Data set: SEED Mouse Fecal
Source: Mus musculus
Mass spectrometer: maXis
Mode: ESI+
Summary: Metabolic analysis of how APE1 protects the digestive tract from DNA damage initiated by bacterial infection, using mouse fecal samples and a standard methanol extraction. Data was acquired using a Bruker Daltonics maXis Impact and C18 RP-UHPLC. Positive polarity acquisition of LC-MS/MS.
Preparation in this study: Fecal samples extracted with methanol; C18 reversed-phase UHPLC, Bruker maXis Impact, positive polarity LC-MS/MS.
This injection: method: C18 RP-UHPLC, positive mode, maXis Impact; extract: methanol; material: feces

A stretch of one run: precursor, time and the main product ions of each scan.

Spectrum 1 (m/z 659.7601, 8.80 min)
# Large (>25%)
659.7574
# Small (<25%)
657.7314 657.4012 641.1910 385.1801 346.7856 313.1598 271.1124 252.8753 237.1075 197.0779 193.0834 191.0999 184.8890 181.0811 133.0842 123.0406 117.0903

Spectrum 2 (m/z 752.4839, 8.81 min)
# Large (>25%)
752.4838
# Small (<25%)
750.5051 749.4692 741.4620 705.4432 547.3538 387.1972 335.1807 329.1452 283.1158 226.9519 223.0936 197.0753 193.0816 165.0579 137.0552 133.0839 123.0412

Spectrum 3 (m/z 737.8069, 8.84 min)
# Large (>25%)
737.8078
# Small (<25%)
736.2890 735.9836 735.4574 735.0688 726.4601 519.3078 311.1454 295.1514 271.1150 255.1179 237.1106 221.1129 211.0886 205.1510 200.9453 166.0869 123.0404

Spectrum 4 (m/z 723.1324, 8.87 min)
# Large (>25%)
723.1322
# Small (<25%)
721.4794 720.6471 720.4461 345.1966 295.1488 281.1317 255.1201 253.1040 226.9518 223.0896 209.0763 197.0761 193.0810 179.0622 137.0544 123.0379 89.0597

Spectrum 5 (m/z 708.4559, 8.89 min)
# Large (>25%)
708.4551
# Small (<25%)
706.1017 705.6179 705.4841 705.4371 311.1445 309.1664 295.1495 237.1097 200.9515 197.0755 195.0976 193.0786 181.0825 179.0639 137.0545 133.0836 123.0398

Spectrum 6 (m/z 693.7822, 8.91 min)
# Large (>25%)
693.7817
# Small (<25%)
692.0949 691.6393 691.5186 691.4515 691.0901 690.7593 664.9329 352.8002 293.1328 251.1206 237.1081 195.0948 194.1198 181.0825 177.0870 137.0550 123.0410

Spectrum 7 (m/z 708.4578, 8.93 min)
# Large (>25%)
708.4565
# Small (<25%)
706.7772 664.4162 353.1925 346.7889 336.9225 295.1476 255.1207 239.1268 223.0924 211.0944 209.0810 197.0747 195.0986 137.0575 123.0759 123.0402 89.0566

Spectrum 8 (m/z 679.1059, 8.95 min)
# Large (>25%)
679.1072
# Small (<25%)
677.4591 677.3144 676.6750 676.4322 676.1755 675.9254 642.9173 642.4179 336.9243 255.1187 209.0759 200.9492 197.0754 183.0653 179.0691 137.0569 123.0380

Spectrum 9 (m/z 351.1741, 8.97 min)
# Large (>25%)
349.1802
# Small (<25%)
351.1773 295.1457 293.1682 293.1287 291.1502 277.1338 237.1086 235.0910 223.0921 193.0827 181.0816 137.0585 123.0377 107.0862

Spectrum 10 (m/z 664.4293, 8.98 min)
# Large (>25%)
664.4288
# Small (<25%)
662.4128 662.2061 662.0740 661.6152 661.4155 598.3903 329.1544 323.1447 311.1449 295.1490 226.9496 221.1132 209.0755 207.0972 197.0757 177.1082 123.0405

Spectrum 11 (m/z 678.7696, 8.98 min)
# Large (>25%)
678.7720
# Small (<25%)
676.6749 676.4223 676.1714 675.9205 665.4220 665.1633 336.9221 267.1182 255.1161 253.1421 223.0912 211.0932 200.9496 197.0753 195.0950 137.0541 123.0386

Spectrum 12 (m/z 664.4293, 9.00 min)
# Large (>25%)
664.4302
# Small (<25%)
661.8106 661.4805 329.1545 309.1297 293.1367 265.1384 255.1160 252.8747 251.1300 237.1058 223.0899 221.1127 197.0764 193.0831 181.0796 137.0542 123.0416
